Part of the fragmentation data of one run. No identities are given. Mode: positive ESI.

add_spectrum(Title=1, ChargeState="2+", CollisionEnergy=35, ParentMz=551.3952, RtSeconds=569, peaks={780.5346: 23, 736.5076: 25, 551.3959: 44, 543.3848: 32, 542.8826: 63, 300.7202: 27, 278.7067: 45, 271.6985: 48, 256.6933: 36, 251.1852: 25, 249.6855: 55, 235.1540: 37, 227.6727: 31, 205.1433: 45, 203.1640: 74, 191.1276: 115, 189.1485: 180, 178.2849: 50, 177.1121: 109, 175.1327: 26, 161.1170: 27, 159.1378: 45, 147.1014: 118, 145.1221: 420, 133.0857: 300, 131.1064: 103, 129.0908: 41, 117.0908: 74, 103.0751: 112, 101.0959: 175, 101.0595: 81, 90.0628: 29, 89.0595: 999, 87.0802: 45, 87.0438: 116, 83.0852: 52})

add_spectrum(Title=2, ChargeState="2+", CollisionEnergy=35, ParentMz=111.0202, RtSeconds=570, peaks={178.2891: 22, 157.9883: 186, 134.9723: 437, 117.9695: 23, 116.9617: 837, 115.9637: 31, 109.0161: 24, 100.0109: 880, 97.5082: 427, 97.0092: 34, 93.9457: 46, 91.0054: 26, 88.5029: 999, 85.9433: 24, 79.4975: 38, 75.9351: 166, 58.9324: 47, 42.0337: 367})

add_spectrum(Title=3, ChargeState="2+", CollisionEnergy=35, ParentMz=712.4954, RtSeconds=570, peaks={1014.6786: 49, 712.4940: 999, 704.4821: 102, 703.9813: 87, 300.7188: 67, 293.7112: 96, 279.1792: 47, 278.7055: 73, 271.6978: 136, 264.6904: 63, 249.6849: 120, 242.6769: 93, 235.1534: 80, 227.6721: 62, 221.1380: 58, 220.6643: 56, 205.1429: 69, 203.1636: 179, 191.1273: 184, 189.1481: 339, 178.2895: 58, 177.1116: 329, 175.1322: 65, 161.1169: 56, 159.1374: 117, 147.1011: 189, 145.1218: 712, 134.0888: 47, 133.0854: 847, 131.1062: 205, 131.0697: 50, 129.0905: 99, 117.0906: 143, 103.0749: 130, 101.0956: 205, 101.0593: 118})

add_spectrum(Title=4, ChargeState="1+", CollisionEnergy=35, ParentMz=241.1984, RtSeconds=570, peaks={241.1978: 52, 116.0522: 79, 115.0570: 64, 93.0363: 713, 77.0414: 22, 75.0258: 999, 62.9894: 20, 59.0309: 31})

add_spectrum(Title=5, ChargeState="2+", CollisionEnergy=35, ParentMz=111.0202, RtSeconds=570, peaks={178.2896: 43, 157.9884: 215, 134.9723: 452, 117.9696: 24, 116.9617: 840, 102.9460: 22, 100.5127: 46, 100.0110: 864, 97.5083: 381, 97.0094: 22, 93.9457: 38, 91.0055: 34, 89.0046: 42, 88.5030: 999, 85.9433: 31, 79.4976: 30, 75.9352: 167, 58.9324: 47, 42.0337: 369})

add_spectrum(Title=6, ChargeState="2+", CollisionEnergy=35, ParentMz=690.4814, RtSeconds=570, peaks={970.6553: 58, 690.4791: 934, 681.9640: 77, 322.7327: 71, 300.7185: 116, 293.7113: 135, 279.1802: 62, 278.7070: 74, 271.6975: 119, 264.6909: 67, 249.6848: 191, 249.1697: 74, 242.6771: 112, 235.1535: 145, 221.1373: 71, 220.6641: 65, 205.1430: 113, 203.1636: 142, 191.1274: 308, 189.1481: 411, 185.0766: 73, 184.0727: 410, 178.2866: 235, 177.1117: 441, 175.1323: 64, 161.1169: 80, 159.1375: 112, 147.1012: 246, 145.1219: 876, 133.0854: 999, 131.1062: 214, 129.0905: 157, 117.0905: 244, 103.0749: 203, 101.0957: 270, 101.0593: 175})

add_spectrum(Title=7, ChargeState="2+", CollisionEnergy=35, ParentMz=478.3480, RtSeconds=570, peaks={722.4892: 57, 678.4604: 35, 620.4199: 40, 437.1740: 42, 419.1628: 42, 235.1543: 48, 217.1795: 50, 205.1434: 51, 203.1641: 61, 191.1278: 109, 184.0733: 33, 178.2910: 79, 177.1121: 140, 173.1537: 60, 161.1172: 33, 160.1412: 33, 159.1379: 370, 147.1015: 167, 145.1223: 108, 133.0858: 495, 131.1066: 78, 129.0909: 42, 117.0909: 40, 115.1116: 102, 115.0753: 33, 103.0753: 312, 101.0960: 120, 101.0596: 143, 97.0647: 43, 90.0629: 37, 89.0596: 999, 87.0804: 71, 87.0440: 144, 86.0964: 78, 85.0647: 36, 83.0855: 45})

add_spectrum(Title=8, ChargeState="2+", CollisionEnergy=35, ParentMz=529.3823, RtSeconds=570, peaks={692.4813: 25, 529.3814: 28, 521.3720: 25, 520.8698: 65, 353.2535: 24, 300.7199: 24, 295.2115: 22, 278.7066: 44, 271.6984: 28, 256.6935: 49, 249.6854: 51, 247.1903: 21, 235.1541: 30, 205.1434: 54, 203.1641: 75, 191.1277: 123, 189.1485: 158, 177.1121: 97, 175.1329: 30, 161.1170: 33, 159.1378: 53, 147.1014: 144, 145.1222: 412, 133.0857: 283, 131.1064: 101, 131.0700: 21, 129.0907: 39, 117.0908: 79, 103.0751: 142, 101.0958: 167, 101.0594: 86, 90.0628: 28, 89.0595: 999, 87.0802: 52, 87.0438: 100, 83.0853: 62})

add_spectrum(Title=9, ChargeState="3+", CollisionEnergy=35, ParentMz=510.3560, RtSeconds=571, peaks={510.3546: 999, 492.3443: 114, 327.2892: 32, 184.0732: 807, 149.6143: 22, 133.0858: 31, 124.9997: 18, 104.1068: 393})

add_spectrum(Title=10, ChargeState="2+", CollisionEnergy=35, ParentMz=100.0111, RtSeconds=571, peaks={181.9612: 97, 178.2939: 383, 178.2838: 569, 166.2965: 122, 150.1091: 116, 113.6699: 97, 83.0853: 138, 83.0124: 158, 82.0648: 175, 81.9509: 92, 80.6750: 107, 79.0539: 113, 77.0416: 219, 72.0805: 390, 72.0442: 293, 71.0113: 97, 70.3934: 89, 68.9944: 143, 61.0102: 147, 58.1857: 97, 58.0649: 211, 58.0285: 403, 57.5076: 112, 57.0446: 112, 56.0492: 316, 55.0540: 778, 55.0176: 275, 52.0933: 92, 51.8243: 97, 44.0494: 220, 44.0129: 332, 43.2474: 103, 43.0177: 999, 42.0337: 183})

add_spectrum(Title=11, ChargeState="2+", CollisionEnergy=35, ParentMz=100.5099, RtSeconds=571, peaks={178.2930: 46, 178.2831: 34, 82.0650: 20, 77.0415: 29, 72.0805: 48, 72.0441: 41, 60.0441: 999, 59.0601: 298, 58.0649: 20, 58.0286: 27, 56.0493: 37, 55.0540: 101, 50.7253: 27, 44.0129: 43, 43.0177: 559, 42.0337: 119})

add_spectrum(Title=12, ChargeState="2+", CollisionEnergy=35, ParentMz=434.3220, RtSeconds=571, peaks={736.5033: 28, 634.4365: 30, 590.4109: 32, 515.3436: 31, 293.1959: 37, 249.1693: 50, 235.1539: 51, 217.1796: 36, 205.1430: 47, 203.1636: 114, 191.1275: 164, 189.1482: 43, 184.0731: 33, 178.2879: 133, 177.1118: 119, 175.1323: 26, 161.1168: 47, 159.1375: 364, 147.1012: 194, 145.1219: 150, 133.0856: 469, 131.1063: 90, 129.0906: 35, 123.0801: 27, 117.0906: 44, 115.1113: 71, 111.0800: 28, 103.0750: 350, 101.0957: 171, 101.0594: 133, 97.0646: 37, 90.0628: 35, 89.0594: 999, 87.0801: 88, 87.0437: 123, 83.0852: 40})

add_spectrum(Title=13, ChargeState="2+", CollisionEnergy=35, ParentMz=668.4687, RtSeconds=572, peaks={970.6487: 49, 882.5944: 38, 668.4670: 370, 660.4584: 34, 659.9547: 65, 300.7194: 43, 293.7115: 55, 278.7057: 59, 271.6978: 89, 265.1639: 35, 264.6898: 52, 256.6929: 49, 249.6850: 84, 242.6768: 71, 235.1535: 59, 221.1380: 45, 207.1585: 33, 205.1430: 65, 203.1636: 94, 191.1273: 139, 189.1481: 245, 178.2899: 52, 177.1116: 205, 175.1323: 36, 161.1167: 53, 159.1374: 48, 147.1011: 131, 145.1219: 517, 133.0854: 543, 131.1062: 123, 129.0906: 71, 117.0906: 112, 103.0750: 97, 101.0957: 140, 101.0593: 84, 89.0593: 999})

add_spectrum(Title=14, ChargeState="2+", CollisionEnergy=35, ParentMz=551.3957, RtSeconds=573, peaks={824.5550: 28, 722.4902: 29, 551.3931: 79, 542.8813: 62, 337.2214: 29, 278.7057: 40, 263.7007: 33, 256.6925: 62, 249.6853: 28, 249.1689: 31, 235.1535: 37, 221.1380: 30, 205.1430: 40, 203.1637: 161, 191.1274: 132, 189.1481: 82, 178.2874: 112, 177.1118: 141, 175.1329: 28, 161.1169: 35, 159.1375: 223, 147.1011: 130, 145.1219: 261, 133.0855: 478, 131.1062: 109, 129.0905: 46, 117.0907: 64, 103.0750: 174, 101.0957: 165, 101.0594: 83, 90.0628: 30, 89.0594: 999, 87.0801: 70, 87.0438: 132, 85.0644: 32, 83.0852: 47})

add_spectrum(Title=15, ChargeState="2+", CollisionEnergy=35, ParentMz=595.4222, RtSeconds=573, peaks={854.5641: 63, 810.5385: 52, 796.5277: 56, 595.4204: 337, 587.4075: 74, 586.9078: 111, 513.2639: 47, 490.2495: 60, 472.2369: 111, 470.2218: 46, 452.2115: 50, 307.7264: 56, 256.6924: 51, 235.1536: 70, 217.1791: 59, 203.1636: 182, 191.1275: 180, 184.0730: 48, 178.2913: 52, 177.1116: 282, 173.1535: 51, 160.1409: 49, 159.1374: 513, 147.1010: 189, 145.1219: 168, 133.0854: 627, 131.1062: 141, 131.0698: 70, 117.0906: 96, 115.1112: 97, 103.0749: 257, 101.0957: 116, 101.0592: 85, 89.0593: 999, 87.0802: 62, 87.0437: 136})

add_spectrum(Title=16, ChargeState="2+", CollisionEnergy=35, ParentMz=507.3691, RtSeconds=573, peaks={692.4778: 32, 648.4521: 29, 507.3641: 73, 499.3566: 42, 498.8552: 41, 353.2530: 34, 278.7056: 56, 271.6980: 31, 256.6929: 45, 251.1850: 28, 249.6850: 41, 235.1535: 30, 207.1586: 25, 205.1430: 68, 203.1637: 113, 191.1273: 139, 189.1481: 187, 178.2918: 59, 177.1117: 89, 161.1169: 31, 159.1375: 68, 147.1012: 147, 146.1253: 39, 145.1219: 440, 133.0855: 271, 131.1062: 122, 129.0906: 46, 117.0906: 59, 103.0750: 156, 101.0957: 174, 101.0594: 94, 90.0628: 32, 89.0594: 999, 87.0801: 42, 87.0438: 117, 83.0852: 61})

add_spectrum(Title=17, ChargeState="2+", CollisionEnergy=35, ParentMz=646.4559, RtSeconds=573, peaks={838.5721: 34, 646.4535: 342, 638.4418: 59, 300.7199: 50, 295.2101: 36, 278.7063: 38, 271.6978: 67, 256.6924: 36, 249.6850: 121, 242.6774: 58, 235.1538: 36, 227.6722: 55, 221.1379: 44, 220.6648: 32, 219.1582: 34, 205.1429: 66, 203.1637: 105, 191.1272: 142, 189.1481: 240, 178.2877: 87, 177.1117: 190, 175.1324: 52, 161.1168: 51, 159.1376: 42, 147.1011: 159, 146.1252: 38, 145.1218: 480, 134.0887: 33, 133.0854: 485, 131.1062: 148, 129.0906: 63, 117.0906: 99, 103.0749: 121, 101.0956: 137, 101.0593: 107, 89.0593: 999})

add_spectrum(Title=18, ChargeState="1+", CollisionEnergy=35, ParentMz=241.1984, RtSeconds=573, peaks={241.1978: 46, 116.0522: 93, 115.0570: 64, 93.0363: 694, 77.0414: 23, 75.0258: 999, 59.0309: 31})

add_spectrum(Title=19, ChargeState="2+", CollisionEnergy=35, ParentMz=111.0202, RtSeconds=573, peaks={157.9883: 208, 134.9723: 480, 117.9695: 30, 116.9617: 882, 115.9639: 39, 108.5174: 23, 102.9460: 23, 100.0109: 858, 97.5082: 384, 97.0093: 28, 93.9457: 52, 91.0055: 22, 88.5030: 999, 85.9433: 28, 79.4975: 33, 75.9352: 151, 58.9324: 39, 42.0337: 385})

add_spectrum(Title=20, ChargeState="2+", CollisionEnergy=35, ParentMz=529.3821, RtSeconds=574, peaks={521.3694: 37, 520.8671: 52, 512.3853: 86, 278.7057: 33, 271.6974: 28, 256.6927: 38, 249.6852: 45, 249.1698: 27, 235.1538: 46, 227.6720: 31, 221.1379: 32, 219.1590: 31, 217.1795: 34, 205.1427: 54, 203.1637: 151, 191.1274: 113, 189.1481: 112, 178.2872: 109, 177.1118: 135, 161.1167: 32, 160.1410: 42, 159.1375: 258, 147.1012: 127, 145.1219: 319, 133.0855: 393, 131.1063: 109, 129.0907: 37, 117.0906: 64, 115.1113: 45, 103.0750: 208, 101.0957: 164, 101.0594: 75, 89.0594: 999, 87.0801: 74, 87.0437: 107, 83.0852: 69})

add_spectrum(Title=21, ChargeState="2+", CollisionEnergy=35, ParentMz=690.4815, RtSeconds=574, peaks={1058.7100: 47, 1015.6810: 54, 1000.6653: 57, 690.4801: 954, 681.9678: 126, 279.1799: 55, 278.7056: 87, 271.6979: 75, 256.6934: 103, 249.6847: 138, 249.1688: 76, 242.6774: 54, 235.1535: 119, 234.6789: 54, 227.6718: 65, 221.1376: 76, 205.1424: 48, 203.1636: 227, 191.1273: 174, 189.1479: 182, 184.0730: 359, 178.2892: 410, 177.1117: 314, 175.1324: 53, 159.1374: 379, 147.1011: 253, 145.1219: 368, 145.0855: 71, 133.0854: 999, 131.1062: 216, 131.0700: 75, 129.0907: 115, 117.0907: 127, 103.0749: 256, 101.0957: 186, 101.0593: 158})

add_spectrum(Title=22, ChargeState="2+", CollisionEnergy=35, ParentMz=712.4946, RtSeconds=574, peaks={1102.7339: 50, 1044.6825: 52, 1000.6591: 70, 956.6385: 45, 898.5979: 46, 712.4946: 999, 703.9792: 55, 300.7191: 51, 279.1799: 64, 278.7062: 59, 271.6982: 68, 256.6924: 83, 249.6850: 73, 249.1685: 55, 235.1539: 105, 226.1666: 45, 221.1377: 61, 203.1637: 190, 191.1272: 210, 189.1482: 106, 178.2911: 224, 178.2814: 71, 177.1118: 318, 161.1169: 60, 159.1375: 346, 147.1011: 177, 145.1219: 286, 133.0854: 859, 131.1062: 172, 131.0698: 82, 129.0907: 69, 117.0905: 133, 115.1114: 54, 103.0749: 255, 101.0956: 147, 101.0593: 162})

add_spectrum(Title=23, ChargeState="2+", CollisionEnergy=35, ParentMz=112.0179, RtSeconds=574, peaks={178.2906: 34, 157.9881: 67, 134.9721: 178, 116.9616: 721, 102.9460: 23, 100.5126: 32, 100.0109: 453, 97.5082: 233, 93.9456: 31, 89.0046: 42, 88.5029: 999, 85.9433: 24, 79.4975: 26, 75.9351: 144, 58.9324: 36, 42.0337: 278})

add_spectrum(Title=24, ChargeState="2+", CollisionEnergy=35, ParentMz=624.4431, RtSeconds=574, peaks={882.5966: 43, 624.4404: 250, 616.4308: 54, 615.9272: 59, 353.2522: 47, 293.7114: 40, 278.7055: 70, 272.2004: 38, 271.6981: 77, 249.6847: 59, 249.1693: 38, 242.6772: 35, 235.1534: 42, 227.6719: 43, 207.1584: 39, 205.1428: 45, 203.1638: 90, 191.1273: 160, 189.1481: 261, 178.2864: 200, 177.1116: 197, 175.1328: 38, 161.1168: 39, 159.1375: 57, 147.1011: 170, 146.1255: 39, 145.1219: 539, 133.0855: 442, 131.1062: 133, 129.0904: 67, 117.0906: 102, 103.0750: 125, 101.0957: 177, 101.0593: 109, 89.0594: 999, 87.0437: 132})

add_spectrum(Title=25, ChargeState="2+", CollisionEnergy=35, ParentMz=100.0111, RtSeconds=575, peaks={197.3569: 99, 182.7567: 96, 178.2927: 641, 178.2827: 424, 153.6673: 92, 124.3361: 122, 117.5111: 98, 93.0363: 134, 83.0853: 154, 83.0124: 92, 82.0649: 172, 82.0286: 86, 81.0695: 145, 77.0415: 284, 72.0805: 298, 72.0442: 363, 68.9944: 113, 58.0649: 197, 58.0285: 354, 57.0445: 122, 56.0506: 114, 56.0492: 352, 55.0540: 812, 55.0177: 213, 49.6274: 92, 48.8620: 79, 48.8572: 78, 44.0738: 99, 44.0493: 180, 44.0210: 154, 44.0130: 301, 43.0177: 999, 42.0337: 163, 41.0385: 130})

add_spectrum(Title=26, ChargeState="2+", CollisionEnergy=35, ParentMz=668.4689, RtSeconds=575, peaks={1091.7266: 37, 1014.6825: 51, 698.2551: 44, 668.4673: 653, 659.9542: 74, 640.3747: 40, 579.2080: 48, 385.7856: 40, 293.7122: 38, 281.1010: 46, 278.7048: 71, 271.6981: 92, 256.6920: 76, 249.6843: 95, 235.1531: 63, 205.1429: 38, 203.1637: 181, 191.1273: 158, 189.1481: 161, 178.2930: 128, 178.2831: 114, 177.1117: 234, 175.0957: 41, 161.1169: 42, 159.1374: 294, 147.1012: 150, 145.1218: 344, 134.0890: 47, 133.0855: 681, 131.1063: 172, 129.0907: 77, 117.0906: 52, 103.0750: 181, 101.0957: 129, 101.0592: 114, 89.0594: 999})

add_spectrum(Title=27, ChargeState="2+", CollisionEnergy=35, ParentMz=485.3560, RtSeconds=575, peaks={648.4545: 27, 477.3448: 25, 476.8441: 37, 353.2538: 26, 309.2278: 34, 278.7067: 30, 256.6933: 51, 249.6858: 23, 249.1697: 26, 247.1905: 29, 223.1543: 25, 219.1591: 24, 207.1588: 23, 205.1433: 57, 203.1641: 107, 191.1277: 102, 189.1485: 159, 177.1121: 60, 175.1328: 31, 161.1171: 43, 159.1378: 69, 147.1014: 138, 146.1255: 26, 145.1222: 449, 133.0857: 239, 131.1064: 110, 129.0908: 39, 117.0908: 55, 103.0751: 174, 101.0959: 194, 101.0595: 89, 90.0628: 31, 89.0595: 999, 87.0802: 58, 87.0438: 88, 83.0853: 66})

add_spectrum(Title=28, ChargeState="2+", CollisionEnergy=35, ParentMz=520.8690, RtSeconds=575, peaks={502.3289: 51, 337.2224: 33, 279.1806: 33, 235.1535: 40, 205.1435: 38, 203.1641: 122, 191.1279: 130, 189.1486: 62, 185.0763: 32, 184.0733: 999, 178.2859: 31, 177.1120: 150, 159.1378: 249, 149.6373: 35, 149.6278: 85, 149.6177: 126, 149.6076: 126, 149.5977: 67, 149.5891: 31, 147.1014: 123, 145.1222: 161, 133.0858: 432, 131.1065: 78, 129.0907: 43, 124.9995: 50, 117.0910: 41, 115.1116: 38, 104.1067: 284, 103.0751: 207, 101.0959: 127, 101.0595: 72, 89.0595: 844, 87.0803: 46, 87.0438: 124, 86.0962: 85, 83.0852: 38})

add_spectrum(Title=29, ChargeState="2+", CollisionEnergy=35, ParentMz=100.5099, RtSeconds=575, peaks={178.2869: 45, 82.0649: 20, 72.0442: 22, 60.0442: 999, 59.0602: 240, 56.0492: 40, 55.0540: 104, 55.0177: 24, 44.0129: 37, 43.0177: 540, 42.0336: 112})

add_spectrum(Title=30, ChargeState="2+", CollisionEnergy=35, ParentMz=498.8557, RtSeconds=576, peaks={480.3343: 31, 455.2158: 38, 279.1799: 27, 278.7059: 30, 249.1694: 29, 235.1537: 45, 205.1431: 54, 203.1638: 164, 191.1275: 135, 189.1482: 70, 186.0774: 45, 185.0766: 61, 184.0731: 108, 177.1118: 116, 159.1376: 197, 149.6278: 39, 149.6179: 69, 149.6077: 64, 149.5978: 40, 147.1012: 157, 145.1220: 260, 133.0856: 383, 131.1063: 93, 129.0908: 49, 117.0906: 61, 105.1100: 48, 104.1067: 129, 103.0751: 207, 101.0958: 154, 101.0594: 109, 90.0628: 33, 89.0594: 999, 87.0801: 61, 87.0438: 147, 85.0645: 30, 83.0853: 60})

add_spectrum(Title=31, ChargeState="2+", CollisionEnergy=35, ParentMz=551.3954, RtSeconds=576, peaks={868.5800: 38, 810.5412: 36, 766.5156: 53, 722.4888: 37, 664.4482: 46, 551.3939: 140, 543.3824: 39, 542.8821: 69, 279.1794: 35, 278.7062: 41, 263.7004: 38, 235.1536: 51, 217.1794: 54, 205.1428: 60, 203.1637: 117, 191.1273: 148, 189.1481: 36, 178.2905: 134, 177.1117: 179, 173.1531: 36, 159.1375: 429, 147.1011: 180, 145.1218: 154, 133.0855: 590, 131.1063: 109, 129.0906: 54, 117.0906: 53, 115.1114: 83, 103.0750: 312, 101.0957: 117, 101.0593: 126, 89.0594: 999, 87.0801: 83, 87.0438: 163, 85.0645: 32, 83.0853: 39})

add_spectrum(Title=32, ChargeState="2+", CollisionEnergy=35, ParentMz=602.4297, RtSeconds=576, peaks={838.5703: 36, 794.5464: 51, 602.4275: 196, 594.4167: 43, 593.9140: 66, 278.7059: 94, 271.6976: 69, 249.6848: 101, 249.1692: 45, 235.1536: 47, 227.6724: 46, 205.1427: 93, 203.1636: 124, 191.1273: 164, 189.1480: 271, 177.1116: 180, 175.1323: 43, 161.1167: 43, 159.1375: 66, 149.6357: 36, 149.6263: 73, 149.6165: 117, 149.6062: 101, 149.5964: 52, 147.1011: 201, 145.1218: 606, 133.0854: 460, 131.1062: 173, 129.0906: 61, 117.0905: 94, 103.0749: 115, 101.0957: 176, 101.0593: 94, 89.0593: 999, 87.0802: 37, 87.0437: 120})

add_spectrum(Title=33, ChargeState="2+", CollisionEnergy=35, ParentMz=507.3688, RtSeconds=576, peaks={736.5079: 44, 507.3679: 41, 499.3585: 34, 498.8576: 59, 278.7068: 27, 256.6933: 37, 249.6860: 31, 249.1697: 32, 235.1545: 41, 219.1595: 27, 205.1435: 54, 203.1642: 167, 191.1279: 136, 189.1485: 80, 178.2926: 50, 178.2825: 31, 177.1122: 132, 175.1329: 26, 161.1171: 38, 159.1379: 274, 147.1015: 170, 145.1223: 241, 133.0858: 407, 131.1065: 102, 129.0908: 52, 117.0908: 55, 115.1115: 30, 103.0752: 237, 101.0959: 160, 101.0595: 107, 90.0628: 29, 89.0595: 999, 87.0802: 80, 87.0439: 114, 85.0646: 26, 83.0853: 68})

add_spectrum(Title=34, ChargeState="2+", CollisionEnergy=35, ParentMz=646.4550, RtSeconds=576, peaks={912.6075: 45, 824.5584: 45, 646.4538: 392, 638.4409: 67, 637.9413: 68, 337.2214: 45, 293.7113: 51, 278.7066: 58, 271.6987: 72, 256.6931: 109, 249.6850: 55, 249.1696: 54, 235.1534: 89, 227.6724: 57, 221.1386: 77, 205.1422: 52, 203.1637: 211, 191.1273: 196, 189.1480: 140, 178.2929: 154, 178.2831: 105, 177.1117: 237, 175.1323: 60, 173.1168: 48, 161.1171: 53, 159.1375: 252, 147.1011: 182, 145.1218: 357, 133.0854: 744, 131.1062: 147, 129.0906: 69, 117.0907: 97, 103.0749: 202, 101.0957: 142, 101.0593: 135, 89.0594: 999})

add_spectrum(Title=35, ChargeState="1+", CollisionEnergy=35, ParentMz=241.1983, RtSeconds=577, peaks={241.1978: 51, 116.0523: 81, 115.0570: 62, 93.0363: 691, 75.0258: 999, 62.9895: 21, 59.0309: 27})

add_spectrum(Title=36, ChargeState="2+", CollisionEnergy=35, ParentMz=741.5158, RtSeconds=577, peaks={741.5181: 999, 733.5070: 68, 733.0040: 57, 600.5084: 96, 300.7205: 48, 293.7121: 47, 271.6985: 96, 264.6910: 65, 256.6931: 60, 249.6854: 104, 242.6776: 76, 235.1542: 89, 227.6727: 48, 221.1389: 53, 205.1432: 60, 203.1640: 174, 191.1277: 174, 189.1484: 303, 177.1121: 273, 175.1327: 49, 161.1169: 51, 159.1377: 126, 149.6295: 57, 149.6197: 94, 149.6095: 97, 149.5992: 58, 147.1013: 186, 145.1221: 665, 133.0857: 738, 131.1064: 154, 131.0699: 47, 129.0908: 103, 117.0907: 137, 103.0751: 153, 101.0958: 182, 101.0594: 137})

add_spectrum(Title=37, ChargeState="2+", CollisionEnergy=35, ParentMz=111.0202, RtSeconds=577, peaks={178.2894: 42, 157.9883: 229, 134.9723: 506, 117.9695: 26, 116.9617: 941, 115.9639: 35, 109.0162: 20, 102.9461: 21, 100.0110: 899, 97.5083: 399, 97.0093: 24, 93.9457: 41, 91.0056: 21, 88.5030: 999, 85.9433: 29, 79.4976: 36, 75.9352: 168, 58.9325: 49, 42.0337: 422})

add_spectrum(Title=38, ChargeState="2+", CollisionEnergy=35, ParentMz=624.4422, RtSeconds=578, peaks={970.6484: 47, 868.5850: 68, 824.5602: 40, 624.4401: 370, 616.4268: 88, 615.9274: 124, 337.2216: 48, 335.2430: 39, 307.7272: 50, 300.7194: 47, 278.7063: 54, 256.6932: 60, 249.6850: 61, 235.1537: 91, 221.1380: 52, 205.1431: 49, 203.1638: 239, 191.1272: 220, 189.1481: 173, 178.2870: 224, 177.1117: 199, 161.1169: 54, 159.1375: 325, 147.1011: 185, 145.1219: 422, 133.0854: 588, 131.1062: 140, 129.0906: 57, 117.0906: 77, 103.0749: 194, 101.0957: 145, 101.0594: 102, 90.0628: 36, 89.0594: 999, 87.0802: 54, 87.0437: 140})

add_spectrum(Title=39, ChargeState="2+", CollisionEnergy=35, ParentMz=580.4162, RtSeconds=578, peaks={794.5460: 51, 750.5204: 46, 580.4158: 175, 572.4026: 83, 571.9025: 129, 300.7198: 62, 278.7063: 58, 271.6990: 51, 256.6935: 72, 251.1854: 44, 249.6854: 90, 249.1696: 52, 235.1543: 54, 227.6729: 81, 207.1592: 42, 205.1436: 68, 203.1641: 121, 191.1277: 210, 189.1485: 333, 178.2881: 100, 177.1121: 179, 175.1328: 41, 161.1170: 65, 159.1379: 79, 147.1014: 218, 145.1222: 701, 133.0858: 484, 131.1066: 150, 129.0909: 66, 117.0909: 121, 103.0752: 162, 101.0959: 194, 101.0596: 88, 89.0596: 999, 87.0803: 43, 87.0439: 126})

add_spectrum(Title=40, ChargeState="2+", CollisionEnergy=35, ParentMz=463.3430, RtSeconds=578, peaks={604.4277: 22, 454.8302: 22, 353.2543: 22, 309.2280: 24, 265.2010: 22, 256.6933: 23, 249.1696: 25, 223.1540: 24, 219.1590: 27, 207.1591: 23, 205.1432: 79, 203.1641: 166, 191.1277: 111, 189.1485: 127, 177.1121: 44, 175.1329: 28, 161.1170: 37, 159.1378: 116, 149.6194: 30, 149.6089: 34, 149.5992: 21, 147.1014: 140, 146.1255: 31, 145.1221: 391, 133.0857: 200, 131.1064: 124, 129.0907: 28, 117.0907: 44, 103.0751: 171, 101.0958: 194, 101.0595: 88, 90.0628: 37, 89.0595: 999, 87.0802: 64, 87.0438: 93, 83.0853: 63})

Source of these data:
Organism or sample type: Homo sapiens
Instrument: Thermo Orbitrap Fusion Lumos Tribrid
Time: day 28 after CAR T infusion
Method: reversed-phase positive
Treatment: CD19 CAR T cell therapy
Clinical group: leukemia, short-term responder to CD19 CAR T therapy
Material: bone marrow serum
This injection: sample source: Bone marrow serum
Data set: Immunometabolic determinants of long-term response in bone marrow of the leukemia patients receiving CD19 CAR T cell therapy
